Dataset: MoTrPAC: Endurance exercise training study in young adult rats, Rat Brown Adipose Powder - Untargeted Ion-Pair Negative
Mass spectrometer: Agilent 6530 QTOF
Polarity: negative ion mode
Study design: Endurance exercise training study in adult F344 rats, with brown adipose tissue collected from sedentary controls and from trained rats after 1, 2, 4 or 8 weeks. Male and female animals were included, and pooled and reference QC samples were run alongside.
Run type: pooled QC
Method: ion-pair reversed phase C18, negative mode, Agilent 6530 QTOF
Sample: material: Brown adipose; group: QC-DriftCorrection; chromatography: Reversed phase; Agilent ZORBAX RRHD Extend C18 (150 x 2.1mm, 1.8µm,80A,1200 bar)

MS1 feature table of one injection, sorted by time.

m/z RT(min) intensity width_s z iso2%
826.044 13.65 3.2e3 14 - -
662.038 13.65 3.1e3 34 - -
796.059 13.65 3.1e3 21 - -
802.054 13.65 2.7e3 51 - -
808.059 13.65 2.5e3 10 - -
664.354 13.65 2.4e3 9 - -
605.013 13.67 5.1e3 15 - -
783.057 13.67 4.1e3 17 1 -
742.046 13.67 3.8e3 23 - -
706.044 13.67 3.8e3 41 - -
696.036 13.67 3.7e3 40 - -
430.292 13.67 3.5e3 7 - -
634.025 13.67 3.5e3 23 - -
752.049 13.67 3.4e3 25 - -
680.038 13.67 3.4e3 21 - -
728.042 13.67 3.3e3 48 - -
541.006 13.67 3.2e3 19 - -
780.052 13.67 3.2e3 44 - -
810.055 13.67 3.0e3 48 - -
642.038 13.67 3.0e3 40 - -
764.049 13.67 3.0e3 28 - -
836.060 13.67 2.5e3 37 - -
830.068 13.67 2.5e3 14 - -
362.159 13.69 8.6e3 5 - -
1166.695 13.69 7.1e3 16 - -
697.035 13.69 6.4e3 39 - -
739.042 13.69 6.1e3 26 1 -
681.027 13.69 5.9e3 44 - -
359.184 13.69 4.4e3 4 - -
585.011 13.69 4.2e3 12 - -
607.018 13.69 3.7e3 17 - -
738.046 13.69 3.3e3 38 - -
774.050 13.69 3.3e3 46 - -
792.050 13.69 3.3e3 34 - -
762.049 13.69 3.3e3 44 - -
652.031 13.69 3.2e3 28 - -
750.052 13.69 3.0e3 46 - -
770.052 13.69 3.0e3 20 - -
616.031 13.69 2.9e3 57 - -
610.032 13.69 2.8e3 22 - -
612.027 13.69 2.3e3 9 - -
860.066 13.69 2.2e3 36 - -
474.996 13.69 2.1e3 15 - -
1081.718 13.70 8.8e3 19 - -
715.038 13.70 6.9e3 40 - -
684.040 13.70 4.1e3 45 - -
744.047 13.70 3.4e3 41 - -
841.060 13.70 3.3e3 16 - -
700.040 13.70 3.1e3 43 - -
806.051 13.70 3.1e3 31 - -
622.031 13.70 2.8e3 42 - -
832.070 13.70 2.4e3 17 - -
854.059 13.70 2.3e3 43 - -
661.026 13.72 4.8e3 16 - -
653.022 13.72 4.4e3 19 - -
784.049 13.72 3.7e3 16 - -
736.050 13.72 3.2e3 36 - -
391.289 13.72 3.1e3 24 - -
768.055 13.72 3.0e3 32 - -
858.068 13.72 2.5e3 13 - -
838.058 13.72 2.2e3 20 - -
618.023 13.72 2.2e3 27 - -
801.050 13.74 3.9e3 11 - -
638.033 13.74 2.7e3 15 - -
800.056 13.74 2.6e3 30 - -
828.068 13.74 2.3e3 9 - -
500.253 13.74 2.2e3 4 - -
537.343 13.75 1.0e4 5 1 -
655.017 13.75 4.7e3 17 - -
734.045 13.75 2.9e3 16 - -
798.055 13.75 2.9e3 41 - -
630.028 13.75 2.7e3 17 - -
794.055 13.75 2.5e3 47 - -
622.020 13.75 2.1e3 6 - -
838.543 13.77 8.9e3 5 1 -
804.055 13.77 3.6e3 48 - -
280.159 13.77 3.5e3 56 - -
776.047 13.77 3.1e3 46 - -
445.302 13.77 2.3e3 6 - -
62.990 13.77 2.2e3 9 - -
918.227 13.77 2.1e3 9 - -
1019.703 13.79 9.3e3 4 1 -
868.065 13.79 5.2e3 37 - -
515.315 13.79 5.2e3 5 - -
525.342 13.79 4.3e3 4 - -
796.497 13.79 3.9e3 5 - -
141.017 13.79 3.5e3 9 - -
831.070 13.79 2.4e3 9 - -
766.046 13.79 2.3e3 13 - -
517.314 13.79 2.3e3 4 - -
553.009 13.79 2.1e3 12 - -
711.038 13.80 4.4e3 6 - -
255.160 13.80 4.2e3 9 - -
742.050 13.80 3.2e3 13 - -
752.046 13.80 3.2e3 15 - -
730.037 13.80 3.1e3 11 - -
712.412 13.80 3.1e3 7 - -
782.055 13.80 3.0e3 23 - -
778.052 13.80 2.9e3 27 - -
816.057 13.80 2.7e3 27 - -
766.061 13.80 2.6e3 16 - -
680.030 13.80 2.6e3 17 - -
620.018 13.80 2.1e3 9 - -
231.944 13.82 6.3e3 82 - -
323.187 13.82 4.2e3 4 - -
787.046 13.82 2.8e3 8 - -
986.251 13.82 2.4e3 5 - -
802.065 13.82 2.3e3 13 - -
648.020 13.82 2.2e3 14 - -
964.268 13.84 5.5e3 6 1 -
988.268 13.84 4.2e3 7 1 -
1038.021 13.84 4.0e3 33 - -
563.010 13.84 2.8e3 7 - -
559.004 13.84 2.4e3 11 - -
754.047 13.84 2.3e3 15 - -
62.987 13.84 2.2e3 8 - -
496.305 13.85 5.8e3 8 - -
609.010 13.85 2.9e3 12 - -
499.294 13.85 2.6e3 4 - -
788.062 13.85 2.4e3 12 - -
664.024 13.85 2.3e3 17 - -
826.048 13.87 3.0e3 12 - -
714.030 13.87 2.8e3 11 - -
787.054 13.87 2.6e3 9 - -
804.048 13.87 2.2e3 10 - -
513.000 13.87 2.1e3 12 - -
287.122 13.89 1.0e4 4 - -
492.258 13.89 4.0e3 6 - -
514.360 13.89 3.3e3 4 - -
699.021 13.89 3.0e3 9 - -
996.740 13.90 1.1e4 15 - -
407.279 13.90 4.0e3 5 - -
721.036 13.90 3.2e3 12 - -
472.258 13.90 3.1e3 19 - -
475.284 13.92 5.4e3 5 - -
426.261 13.92 4.3e3 7 - -
569.004 13.92 2.4e3 8 - -
562.278 13.94 3.3e3 4 - -
499.287 13.95 1.0e4 6 1 -
473.219 13.95 3.7e3 14 - -
1085.066 13.97 3.3e3 4 - -
583.267 13.97 3.2e3 7 - -
1083.054 13.97 2.5e3 14 - -
826.028 13.97 2.4e3 8 - -
783.069 13.97 2.2e3 8 - -
735.028 13.97 2.1e3 5 - -
1166.696 13.99 6.9e3 14 - -
402.297 13.99 3.0e3 39 - -
1185.065 13.99 2.3e3 4 - -
544.280 13.99 2.2e3 18 - -
920.242 14.00 5.1e3 5 1 -
401.337 14.00 3.4e3 6 - -
1173.056 14.00 2.8e3 13 - -
1183.058 14.00 2.7e3 15 - -
1193.058 14.00 2.6e3 16 - -
1169.059 14.00 2.5e3 11 - -
1055.048 14.00 2.5e3 13 1 -
1089.040 14.00 2.5e3 11 - -
1039.039 14.00 2.5e3 12 - -
1069.050 14.00 2.2e3 11 1 -
1197.064 14.00 2.2e3 12 - -
1109.051 14.00 2.1e3 13 - -
1005.044 14.00 2.1e3 10 - -
1081.718 14.02 9.2e3 14 - -
389.309 14.02 3.4e3 15 - -
1141.054 14.02 2.7e3 11 - -
1129.054 14.02 2.6e3 10 1 -
1125.052 14.02 2.5e3 12 - -
1153.058 14.02 2.4e3 12 1 -
1147.052 14.02 2.4e3 7 - -
1079.044 14.02 2.3e3 5 - -
1179.064 14.02 2.3e3 16 1 -
1191.061 14.02 2.2e3 11 - -
1043.045 14.02 2.2e3 11 - -
1127.053 14.02 2.2e3 10 - -
868.026 14.07 4.0e3 24 1 34
1157.010 14.07 3.4e3 8 - -
391.273 14.07 2.9e3 16 - -
983.966 14.09 6.1e3 40 - -
472.240 14.09 3.2e3 14 - -
990.242 14.09 2.6e3 7 - -
1135.017 14.09 2.6e3 4 - -
1061.006 14.09 2.3e3 4 - -
1067.049 14.09 2.1e3 11 - -
231.934 14.10 5.6e3 33 - -
132.919 14.10 4.5e3 40 - -
1147.009 14.10 3.2e3 8 - -
1169.014 14.10 2.8e3 8 - -
1047.007 14.10 2.8e3 9 - -
1043.007 14.10 2.6e3 8 - -
994.015 14.10 2.3e3 8 - -
1166.020 14.10 2.2e3 6 - -
467.266 14.12 3.6e3 18 - -
534.240 14.12 3.1e3 5 - -
1088.995 14.12 2.9e3 6 - -
1122.982 14.14 4.6e3 8 - -
449.313 14.14 3.7e3 4 - -
1111.000 14.14 3.5e3 28 - -
1155.001 14.14 3.4e3 25 - -
1145.000 14.14 3.3e3 29 - -
1119.001 14.14 3.2e3 30 - -
1121.009 14.14 2.9e3 8 - -
1091.009 14.14 2.7e3 8 - -
1153.013 14.14 2.7e3 8 - -
1037.006 14.14 2.7e3 15 - -
1027.003 14.14 2.4e3 7 - -
1031.002 14.14 2.3e3 8 - -
1012.012 14.14 2.3e3 8 - -
991.003 14.14 2.2e3 8 - -
1177.002 14.15 3.3e3 30 - -
1185.012 14.15 2.9e3 15 - -
1015.000 14.15 2.8e3 12 - -
1026.991 14.15 2.8e3 26 - -
1044.994 14.15 2.6e3 32 - -
316.907 14.17 7.5e3 18 - -
952.998 14.17 5.6e3 19 - -
980.985 14.17 4.6e3 36 - -
1172.998 14.17 3.5e3 30 - -
1149.000 14.17 3.4e3 26 - -
1114.995 14.17 3.1e3 34 - -
1094.997 14.17 3.0e3 26 - -
984.977 14.17 2.6e3 35 - -
986.993 14.17 2.3e3 28 - -
962.992 14.17 2.2e3 34 - -
964.988 14.17 2.2e3 30 - -
1053.004 14.19 3.5e3 10 - -
1189.012 14.19 3.2e3 11 - -
1164.028 14.19 2.5e3 12 - -
1004.994 14.19 2.4e3 11 - -
545.261 14.19 2.3e3 32 - -
934.993 14.19 2.2e3 9 - -
295.125 14.19 2.2e3 15 - -
934.007 14.19 2.1e3 8 - -
825.991 14.19 2.1e3 22 - -
1037.986 14.20 5.3e3 34 - -
1092.997 14.20 3.6e3 21 - -
1183.001 14.20 3.5e3 28 - -
1195.002 14.20 3.3e3 27 - -
1135.000 14.20 3.3e3 27 - -
1028.993 14.20 3.3e3 24 - -
1132.998 14.20 3.1e3 25 - -
1108.997 14.20 3.1e3 24 - -
1084.995 14.20 3.0e3 19 - -
1055.000 14.20 2.9e3 32 - -
1042.990 14.20 2.7e3 27 - -
970.993 14.20 2.3e3 21 - -
62.985 14.20 2.2e3 14 - -
694.927 14.22 3.9e3 4 - -
553.277 14.22 3.9e3 5 - -
1016.253 14.22 3.8e3 7 1 -
283.123 14.22 3.8e3 8 - -
1139.000 14.22 3.6e3 32 - -
1088.989 14.22 3.6e3 25 - -
1151.001 14.22 3.4e3 28 - -
1191.001 14.22 3.4e3 30 - -
1165.003 14.22 3.4e3 31 - -
1168.999 14.22 3.4e3 27 - -
1171.004 14.22 3.3e3 34 - -
1175.001 14.22 3.3e3 32 - -
1140.999 14.22 3.3e3 36 - -
1010.000 14.22 3.3e3 38 1 -
1076.994 14.22 3.3e3 25 - -
1112.015 14.22 3.2e3 36 - -
1127.000 14.22 3.2e3 30 - -
1048.997 14.22 3.1e3 29 - -
1046.994 14.22 2.8e3 30 - -
1014.988 14.22 2.7e3 29 - -
978.990 14.22 2.5e3 15 - -
944.991 14.22 2.5e3 18 - -
990.988 14.22 2.3e3 22 - -
956.985 14.22 2.1e3 11 - -
1081.669 14.24 9.7e3 16 1 -
1122.976 14.24 5.0e3 30 - -
1060.994 14.24 3.7e3 24 - -
1128.997 14.24 3.5e3 21 - -
1181.006 14.24 3.4e3 29 - -
1118.017 14.24 3.0e3 20 - -
1062.992 14.24 2.9e3 31 - -
1032.996 14.24 2.8e3 25 - -
1006.992 14.24 2.5e3 31 - -
992.988 14.24 2.4e3 34 - -
554.278 14.24 2.3e3 19 - -
586.254 14.24 2.3e3 5 - -
1131.000 14.25 3.8e3 23 - -
1156.998 14.25 3.8e3 24 1 87
1160.998 14.25 3.6e3 27 - -
1066.989 14.25 3.3e3 23 - -
1082.996 14.25 3.3e3 29 - -
1074.997 14.25 3.2e3 32 - -
415.334 14.25 3.1e3 12 - -
1143.008 14.25 3.0e3 13 - -
1190.024 14.25 3.0e3 11 - -
1070.998 14.25 2.7e3 35 - -
1062.012 14.25 2.5e3 11 - -
998.988 14.25 2.5e3 14 - -
994.990 14.25 2.2e3 29 - -
1112.999 14.27 4.0e3 25 - -
1104.996 14.27 3.9e3 23 - -
1038.988 14.27 3.6e3 27 - -
1167.002 14.27 3.6e3 30 - -
1146.994 14.27 3.5e3 24 - -
1163.001 14.27 3.3e3 29 1 -
115.916 14.27 3.2e3 17 - -
1099.002 14.27 3.2e3 33 1 -
1090.996 14.27 3.2e3 27 - -
1179.001 14.27 3.2e3 28 - -
1094.010 14.27 3.0e3 25 - -
1040.992 14.27 3.0e3 29 1 -
1058.995 14.27 2.9e3 25 1 -
1052.995 14.27 2.7e3 22 - -
1036.991 14.27 2.5e3 27 - -
976.986 14.27 2.3e3 14 - -
940.988 14.27 2.1e3 35 - -
494.257 14.29 6.5e3 7 - -
992.256 14.29 5.3e3 6 1 -
1078.994 14.29 3.8e3 26 - -
1142.997 14.29 3.5e3 26 - -
1197.001 14.29 3.4e3 31 1 -
1186.017 14.29 3.3e3 20 - -
1193.004 14.29 3.3e3 32 - -
1034.994 14.29 3.2e3 26 - -
1132.987 14.29 3.2e3 8 - -
1086.995 14.29 3.1e3 29 - -
1128.015 14.29 3.1e3 16 - -
1002.000 14.29 3.0e3 37 - -
1184.022 14.29 2.9e3 16 - -
295.215 14.29 2.9e3 5 - -
951.989 14.29 2.8e3 10 - -
954.004 14.29 2.8e3 32 - -
1018.991 14.29 2.7e3 29 - -
978.005 14.29 2.6e3 15 - -
996.988 14.29 2.5e3 27 - -
771.151 14.29 2.3e3 5 - -
516.232 14.29 2.2e3 7 - -
434.268 14.30 7.0e3 5 1 -
484.257 14.30 4.8e3 25 1 -
1153.000 14.30 3.6e3 27 - -
1096.007 14.30 3.6e3 19 - -
1102.996 14.30 3.2e3 33 - -
1136.011 14.30 3.2e3 38 - -
1150.013 14.30 3.1e3 34 - -
1008.991 14.30 3.0e3 19 - -
1028.004 14.30 2.9e3 12 - -
1182.010 14.30 2.9e3 34 - -
1072.992 14.30 2.9e3 15 - -
1032.011 14.30 2.8e3 14 - -
1008.004 14.30 2.8e3 32 - -
1016.997 14.30 2.8e3 37 - -
1030.989 14.30 2.7e3 13 - -
1000.012 14.30 2.1e3 8 - -
1196.016 14.32 3.9e3 35 - -
1162.011 14.32 3.7e3 36 - -
1104.008 14.32 3.6e3 40 - -
456.288 14.32 3.5e3 5 - -
1092.008 14.32 3.4e3 40 - -
1136.998 14.32 3.3e3 27 1 -
1124.995 14.32 3.2e3 28 - -
1039.998 14.32 3.1e3 40 - -
1160.013 14.32 3.1e3 37 - -
1178.011 14.32 3.1e3 38 - -
1096.996 14.32 3.0e3 25 - -
1064.996 14.32 3.0e3 27 - -
1068.004 14.32 3.0e3 38 1 -
1080.013 14.32 2.9e3 17 - -
1080.993 14.32 2.9e3 32 - -
1050.994 14.32 2.7e3 28 - -
986.000 14.32 2.7e3 31 - -
988.988 14.32 2.5e3 16 - -
541.372 14.32 2.4e3 5 - -
967.998 14.32 2.3e3 37 1 -
266.202 14.34 3.9e3 5 - -
1116.998 14.34 3.8e3 30 1 -
977.987 14.34 3.5e3 24 - -
1082.006 14.34 3.4e3 36 - -
1054.005 14.34 3.3e3 36 - -
1185.001 14.34 3.2e3 22 - -
1148.010 14.34 3.0e3 34 - -
1026.003 14.34 3.0e3 37 - -
527.292 14.34 3.0e3 4 - -
1152.011 14.34 3.0e3 28 - -
994.001 14.34 2.8e3 35 - -
1022.002 14.34 2.8e3 40 - -
1005.999 14.34 2.7e3 38 - -
965.997 14.34 2.5e3 31 - -
972.003 14.34 2.5e3 33 - -
329.195 14.34 2.4e3 4 - -
968.990 14.34 2.2e3 31 - -
943.997 14.34 2.2e3 36 - -
572.288 14.35 5.7e3 31 1 36
972.231 14.35 5.5e3 7 1 -
1030.002 14.35 3.7e3 32 - -
1174.009 14.35 3.6e3 40 - -
1098.008 14.35 3.4e3 37 - -
1154.010 14.35 3.4e3 40 - -
1187.004 14.35 3.4e3 28 1 98
1106.997 14.35 3.4e3 33 1 -
1031.998 14.35 3.3e3 26 - -
1084.006 14.35 3.3e3 36 - -
1088.010 14.35 3.2e3 29 - -
975.997 14.35 3.1e3 32 - -
